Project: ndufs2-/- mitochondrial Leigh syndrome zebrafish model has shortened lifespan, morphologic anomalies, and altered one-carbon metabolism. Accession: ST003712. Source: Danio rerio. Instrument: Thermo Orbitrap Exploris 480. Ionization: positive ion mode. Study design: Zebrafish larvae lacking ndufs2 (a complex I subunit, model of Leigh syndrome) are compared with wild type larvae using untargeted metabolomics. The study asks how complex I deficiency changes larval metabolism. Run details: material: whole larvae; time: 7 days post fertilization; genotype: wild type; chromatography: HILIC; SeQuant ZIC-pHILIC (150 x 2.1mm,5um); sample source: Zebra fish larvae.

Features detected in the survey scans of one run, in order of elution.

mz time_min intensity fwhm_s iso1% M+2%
176.056 8.67 1.2e6 9 - -
1068.908 8.67 1.1e6 13 - -
961.577 8.67 1.1e6 7 - -
887.842 8.67 1.0e6 27 - -
1068.999 8.67 9.9e5 11 - -
888.458 8.67 8.6e5 16 - -
880.653 8.67 7.6e5 7 - -
1048.174 8.67 7.0e5 9 - -
1087.636 8.67 5.9e5 11 - -
413.084 8.67 4.9e5 9 - -
960.660 8.67 4.6e5 29 - -
960.576 8.67 4.3e5 20 - -
354.060 8.67 4.1e5 9 - -
959.161 8.67 4.0e5 7 - -
116.586 8.67 3.4e5 19 - -
821.133 8.67 3.4e5 13 - -
158.045 8.67 3.0e5 6 - -
106.908 8.67 2.9e5 7 - -
116.576 8.67 2.3e5 7 - -
128.267 8.67 2.2e5 17 - -
656.097 8.69 1.0e6 13 - -
1126.698 8.69 9.2e5 6 88 -
1175.698 8.69 8.5e5 9 - -
954.406 8.69 7.6e5 9 - -
1069.090 8.69 6.8e5 9 - -
979.331 8.69 6.8e5 10 130 -
1068.269 8.69 6.5e5 14 - -
1175.798 8.69 6.0e5 11 - -
1056.688 8.69 5.9e5 9 170 -
1045.628 8.69 5.9e5 10 - -
1041.169 8.69 5.1e5 10 - -
1152.393 8.69 4.5e5 9 126 -
116.596 8.69 4.3e5 16 - -
1047.719 8.69 4.1e5 11 - -
606.146 8.69 4.1e5 10 - -
616.105 8.69 3.9e5 6 - -
1149.695 8.69 3.7e5 17 72 -
128.244 8.69 3.6e5 17 - -
1043.899 8.69 3.5e5 10 - -
958.325 8.69 3.2e5 7 - -
957.454 8.69 3.0e5 10 - -
226.775 8.69 3.0e5 14 - -
1045.814 8.69 2.7e5 11 - -
1042.716 8.69 2.6e5 13 - -
405.069 8.72 1.6e6 10 - -
1068.361 8.72 1.4e6 11 - -
1154.795 8.72 1.3e6 23 17 -
1021.180 8.72 1.3e6 7 30 -
979.582 8.72 1.2e6 13 - -
950.670 8.72 1.1e6 7 74 -
915.662 8.72 9.6e5 9 - -
343.113 8.72 9.0e5 9 - -
212.031 8.72 8.9e5 9 - -
979.915 8.72 8.0e5 9 - -
123.980 8.72 7.5e5 10 - -
1088.093 8.72 6.7e5 11 - -
1087.728 8.72 5.9e5 11 - -
635.114 8.72 5.5e5 9 - -
1196.400 8.72 5.3e5 10 - -
1149.792 8.72 4.9e5 14 - -
1152.690 8.72 4.7e5 17 - -
1148.389 8.72 4.7e5 16 - -
1045.357 8.72 4.5e5 16 - -
122.996 8.72 4.3e5 10 - -
1021.680 8.72 4.2e5 7 92 -
1156.190 8.72 3.7e5 24 - -
226.776 8.72 3.6e5 11 - -
116.616 8.72 3.4e5 17 - -
886.840 8.72 2.8e5 20 - -
128.233 8.72 2.6e5 17 - -
1040.982 8.72 2.2e5 19 - -
960.493 8.72 2.2e5 13 - -
325.103 8.74 1.1e6 9 - -
1174.995 8.74 8.7e5 9 139 -
867.134 8.74 8.0e5 9 - -
1161.707 8.74 7.4e5 6 89 -
979.498 8.74 7.3e5 11 120 -
461.036 8.74 6.2e5 13 - -
333.118 8.74 5.7e5 14 - -
483.046 8.74 5.5e5 10 - -
997.418 8.74 4.9e5 11 - -
1087.909 8.74 4.7e5 13 - -
1087.545 8.74 4.5e5 11 - -
1043.175 8.74 4.4e5 14 - -
1037.228 8.74 4.3e5 9 - -
958.745 8.74 2.7e5 14 - -
106.880 8.74 2.5e5 24 - -
290.021 8.76 1.6e6 14 - -
1154.895 8.76 1.2e6 19 - -
423.132 8.76 1.2e6 10 - -
1175.297 8.76 1.0e6 13 - -
1048.902 8.76 9.8e5 7 - -
1175.096 8.76 9.4e5 14 227 -
997.167 8.76 8.8e5 10 - -
263.124 8.76 7.1e5 11 - -
231.989 8.76 6.5e5 17 - -
1148.691 8.76 5.1e5 13 - -
1088.366 8.76 4.2e5 7 - -
1174.895 8.76 3.9e5 10 - -
352.191 8.76 3.5e5 10 - -
1148.587 8.76 3.1e5 11 107 -
954.740 8.76 2.8e5 21 - -
1068.725 8.79 1.5e6 9 - -
979.414 8.79 9.5e5 11 130 -
1047.901 8.79 7.6e5 16 - -
826.192 8.79 7.6e5 11 - -
535.096 8.79 7.4e5 11 - -
1175.196 8.79 7.4e5 14 - -
1153.691 8.79 7.3e5 14 - -
184.076 8.79 7.0e5 17 - -
1048.083 8.79 7.0e5 10 - -
1087.820 8.79 6.4e5 10 - -
962.747 8.79 5.0e5 16 - -
1156.291 8.79 4.7e5 16 - -
1152.591 8.79 4.4e5 22 - -
1047.810 8.79 4.4e5 14 - -
1046.446 8.79 4.0e5 13 - -
827.083 8.79 3.9e5 10 - -
224.059 8.79 3.8e5 13 - -
1156.089 8.79 3.6e5 13 - -
1045.720 8.79 3.6e5 19 - -
116.606 8.79 3.5e5 17 - -
960.910 8.79 3.5e5 26 - -
1088.001 8.79 3.4e5 9 - -
1051.264 8.79 3.1e5 19 - -
106.898 8.79 2.8e5 30 - -
357.009 8.79 2.7e5 10 - -
1152.490 8.79 2.3e5 21 149 -
958.242 8.79 2.1e5 12 251 -
615.155 8.81 1.7e6 11 29 -
405.010 8.81 1.0e6 12 - -
138.055 8.81 8.8e5 13 - -
962.664 8.81 7.3e5 19 - -
1068.179 8.81 6.3e5 16 - -
144.066 8.81 5.6e5 16 - -
1044.173 8.81 5.5e5 9 69 -
658.104 8.81 5.5e5 10 - -
1154.995 8.81 5.4e5 21 - -
434.111 8.81 4.5e5 7 - -
112.051 8.81 4.5e5 12 - -
960.744 8.81 4.2e5 27 - -
1149.490 8.81 4.2e5 14 112 -
355.012 8.81 4.2e5 12 - -
1044.262 8.81 3.8e5 14 - -
168.066 8.81 3.7e5 16 - -
961.493 8.81 3.5e5 16 - -
1045.537 8.81 3.5e5 12 - -
1044.352 8.81 3.4e5 26 - -
367.140 8.81 2.1e5 6 - -
447.068 8.84 1.4e6 9 - -
749.109 8.84 7.0e5 13 28 -
960.146 8.84 5.9e5 14 - -
625.116 8.84 5.7e5 11 - -
205.082 8.84 4.8e5 10 - -
841.108 8.84 4.3e5 12 - -
750.407 8.84 4.3e5 23 113 -
1032.444 8.84 3.3e5 36 - -
162.076 8.84 2.7e5 158 - -
276.156 8.84 2.7e5 7 - -
338.145 8.84 2.4e5 10 - -
422.037 8.84 2.2e5 9 - -
126.055 8.84 2.0e5 12 - -
630.072 8.86 8.9e5 10 - -
367.172 8.86 5.4e5 7 - -
946.324 8.86 4.3e5 17 - -
1047.994 8.86 4.1e5 9 - -
960.825 8.86 3.8e5 9 - -
546.029 8.86 3.4e5 16 - -
237.091 8.86 3.1e5 7 - -
270.149 8.86 3.0e5 9 - -
1130.285 8.86 2.7e5 13 - -
97.040 8.86 1.7e5 57 - -
349.055 8.88 1.7e6 10 - -
344.086 8.88 1.4e6 12 - -
1032.171 8.88 1.4e6 34 - -
1032.262 8.88 8.7e5 34 - -
1134.284 8.88 6.7e5 12 - -
186.016 8.88 4.6e5 9 - -
560.091 8.88 4.2e5 10 - -
206.056 8.88 3.9e5 10 - -
247.140 8.88 3.9e5 7 - -
646.045 8.88 3.6e5 9 - -
426.992 8.88 3.6e5 9 - -
137.046 8.88 3.4e5 10 - -
346.042 8.88 3.2e5 9 - -
331.054 8.88 3.0e5 6 - -
440.095 8.88 2.8e5 7 - -
110.071 8.88 2.7e5 11 - -
157.080 8.88 2.2e5 10 - -
158.081 8.88 2.0e5 340 - -
309.095 8.88 2.0e5 9 - -
175.083 8.88 1.9e5 7 - -
1035.438 8.88 1.8e5 11 - -
126.099 8.88 1.8e5 30 - -
184.077 8.88 1.7e5 9 - -
126.110 8.88 1.6e5 37 - -
146.118 8.88 1.5e5 37 - -
186.124 8.88 1.1e5 36 - -
945.906 8.91 1.2e6 10 - -
945.739 8.91 1.1e6 37 101 -
1135.387 8.91 9.6e5 36 - -
946.157 8.91 7.4e5 7 - -
929.807 8.91 6.3e5 23 151 -
1030.349 8.91 3.4e5 16 - -
331.046 8.91 2.7e5 43 - -
247.167 8.91 2.4e5 162 - -
251.041 8.91 2.3e5 6 - -
126.077 8.91 1.6e5 30 - -
451.168 8.91 1.2e5 7 - -
87.044 8.91 1.2e5 39 - -
401.062 8.93 1.5e6 9 - -
945.656 8.93 9.2e5 29 165 -
1030.531 8.93 3.7e5 13 - -
1030.075 8.93 2.4e5 16 - -
1136.984 8.93 2.1e5 7 - -
1030.713 8.93 1.9e5 7 - -
371.037 8.93 1.8e5 7 - -
423.044 8.93 1.4e5 6 - -
114.656 8.93 1.3e5 29 - -
210.134 8.96 1.2e6 47 - -
191.067 8.96 4.8e5 11 - -
160.061 8.96 4.2e5 21 - -
208.047 8.96 4.0e5 10 - -
126.088 8.96 2.1e5 30 - -
1130.183 8.96 1.7e5 13 - -
1133.584 8.96 1.6e5 20 - -
1113.825 8.96 1.5e5 26 - -
222.030 8.96 1.2e5 27 - -
250.165 8.96 1.2e5 17 - -
184.028 8.98 4.3e5 9 - -
1144.784 8.98 2.0e5 14 - -
179.983 8.98 1.5e5 14 - -
114.615 8.98 1.0e5 30 - -
1135.487 9.00 7.2e5 36 - -
164.009 9.00 5.5e5 29 - -
1144.684 9.00 2.7e5 11 - -
351.042 9.00 2.4e5 13 - -
1129.079 9.00 1.8e5 14 - -
450.019 9.00 1.5e5 11 - -
1144.885 9.00 1.5e5 11 - -
551.902 9.00 1.5e5 10 - -
336.895 9.00 1.4e5 10 - -
97.029 9.00 1.4e5 9 - -
379.937 9.00 1.3e5 11 - -
429.023 9.00 9.9e4 14 - -
246.030 9.03 2.7e5 10 - -
416.861 9.03 2.2e5 10 - -
147.113 9.03 1.7e5 7 - -
438.843 9.03 1.7e5 9 - -
179.064 9.03 1.4e5 339 - -
459.904 9.03 1.3e5 10 - -
1155.990 9.03 1.2e5 11 - -
293.094 9.03 1.1e5 17 - -
529.920 9.03 1.1e5 10 - -
1138.882 9.03 9.3e4 10 - -
650.899 9.03 8.3e4 27 - -
1134.385 9.05 1.3e6 34 - -
945.572 9.05 6.3e5 37 - -
441.112 9.05 4.2e5 10 - -
1031.259 9.05 3.7e5 34 - -
144.982 9.05 3.3e5 34 - -
235.093 9.05 2.6e5 21 - -
168.077 9.05 1.6e5 13 - -
124.087 9.05 1.5e5 30 - -
958.328 9.05 1.3e5 7 - -
432.228 9.05 1.3e5 14 - -
1152.691 9.05 1.3e5 10 - -
449.954 9.05 1.2e5 11 - -
1135.788 9.05 1.2e5 10 - -
1144.583 9.05 1.2e5 6 - -
481.886 9.05 9.6e4 9 - -
945.823 9.07 1.1e6 31 - -
1031.351 9.07 1.0e6 29 - -
204.135 9.07 4.0e5 17 - -
291.130 9.07 3.5e5 10 - -
232.141 9.07 3.2e5 10 - -
114.636 9.07 1.6e5 34 - -
114.646 9.07 1.5e5 30 - -
1130.083 9.07 1.5e5 23 - -
114.626 9.07 1.5e5 32 - -
121.068 9.07 1.3e5 24 - -
130.086 9.07 8.0e4 29 - -
109.029 9.10 4.7e5 13 - -
146.981 9.10 1.5e5 30 - -
1029.986 9.10 9.6e4 10 - -
1137.285 9.12 1.8e5 26 - -
494.056 9.12 1.6e5 11 - -
1024.830 9.12 1.3e5 23 113 -
944.571 9.12 1.2e5 19 - -
211.137 9.12 1.1e5 31 - -
631.151 9.15 3.4e5 13 28 -
1130.485 9.15 1.8e5 13 - -
402.057 9.15 1.5e5 13 - -
207.006 9.15 1.4e5 10 - -
1137.485 9.15 1.2e5 21 - -
1113.491 9.15 1.2e5 13 - -
1041.170 9.15 9.5e4 14 - -
133.061 9.15 9.1e4 19 - -
484.118 9.15 8.9e4 6 - -
280.097 9.15 8.2e4 29 - -
310.088 9.15 7.6e4 11 - -
263.088 9.17 1.2e6 34 10 -
261.038 9.17 1.1e6 10 9 -
283.020 9.17 8.3e5 13 - -
225.016 9.17 4.5e5 10 - -
298.993 9.17 2.6e5 10 - -
437.135 9.17 1.5e5 10 - -
320.975 9.17 1.3e5 10 - -
1034.983 9.17 1.3e5 9 - -
1027.804 9.17 1.2e5 27 - -
958.578 9.17 9.6e4 10 - -
472.074 9.17 9.4e4 9 - -
194.103 9.17 9.0e4 20 - -
948.902 9.17 7.4e4 9 - -
159.077 9.17 7.3e4 23 - -
887.842 9.19 3.7e5 11 - -
140.995 9.19 3.3e5 10 - -
98.984 9.19 2.5e5 17 - -
329.004 9.19 2.4e5 11 - -
191.011 9.19 1.4e5 9 - -
305.001 9.19 1.1e5 19 - -
432.067 9.19 1.1e5 9 - -
1041.078 9.19 1.0e5 13 - -
524.066 9.19 9.9e4 6 - -
188.092 9.19 7.7e4 11 - -
313.030 9.22 1.1e6 10 7 -
273.038 9.22 9.3e5 11 - -
255.027 9.22 1.6e5 10 - -
350.986 9.22 1.6e5 10 - -
1154.996 9.22 9.5e4 21 - -
1024.496 9.22 9.0e4 11 - -
102.066 9.22 8.1e4 13 - -
214.253 9.22 7.8e4 27 - -
291.048 9.22 7.5e4 6 - -
303.048 9.24 6.9e5 10 - -
367.095 9.24 3.6e5 33 - -
335.012 9.24 1.5e5 10 - -
343.041 9.24 1.5e5 9 - -
1130.583 9.24 1.4e5 19 - -
230.248 9.24 9.0e4 27 - -
960.743 9.24 8.8e4 14 - -
242.642 9.26 1.4e6 13 18 -
205.155 9.26 3.7e5 26 - -
158.922 9.26 2.1e5 29 - -
946.491 9.26 1.7e5 16 - -
1137.185 9.26 1.7e5 29 - -
1027.896 9.26 1.6e5 17 - -
315.068 9.26 1.1e5 23 - -
888.690 9.26 1.1e5 16 - -
449.078 9.26 1.1e5 6 - -
380.859 9.26 1.1e5 16 - -
330.074 9.26 1.0e5 19 - -
148.080 9.26 9.9e4 36 - -
784.841 9.26 9.6e4 14 - -
894.184 9.26 8.9e4 9 - -
427.096 9.29 5.5e5 12 22 -
484.278 9.29 3.7e5 16 25 -
403.133 9.29 1.6e5 19 - -
1136.784 9.29 1.5e5 14 - -
278.881 9.29 1.4e5 19 - -
262.907 9.29 1.4e5 16 - -
177.087 9.29 1.1e5 24 - -
1156.190 9.29 1.0e5 14 - -
186.017 9.31 5.0e5 10 - -
142.948 9.31 3.0e5 27 - -
165.114 9.31 1.2e5 188 - -
331.055 9.31 1.1e5 17 - -
262.140 9.31 9.8e4 7 - -
285.070 9.31 9.4e4 10 - -
1034.455 9.31 8.6e4 11 - -
1138.481 9.31 8.5e4 13 - -
174.896 9.31 8.2e4 19 - -
555.191 9.31 7.8e4 7 - -
95.061 9.31 7.4e4 19 - -
315.081 9.34 1.2e6 19 11 -
198.028 9.34 7.0e5 9 - -
228.233 9.34 1.1e5 30 - -
155.082 9.34 8.1e4 30 - -
100.112 9.36 1.4e6 67 - -
611.027 9.36 4.9e5 10 - -
596.111 9.36 1.5e5 9 - -
346.125 9.36 9.6e4 7 - -
627.001 9.38 3.4e5 9 - -
442.966 9.38 3.3e5 9 - -
546.030 9.38 1.4e5 9 - -
362.016 9.38 1.3e5 7 - -
567.064 9.38 1.3e5 7 - -
307.033 9.38 1.2e5 7 - -
730.065 9.38 8.0e4 6 - -
152.057 9.38 7.4e4 13 - -
422.037 9.41 1.4e6 10 11 -
589.045 9.41 1.3e6 9 14 -
426.992 9.41 1.1e6 9 9 -
605.019 9.41 5.0e5 10 15 -
809.013 9.41 5.0e5 7 - -
445.140 9.41 4.5e5 10 19 -
346.042 9.41 4.0e5 10 - -
574.129 9.41 3.8e5 10 19 -
97.029 9.41 2.6e5 10 - -
112.051 9.41 2.4e5 14 - -
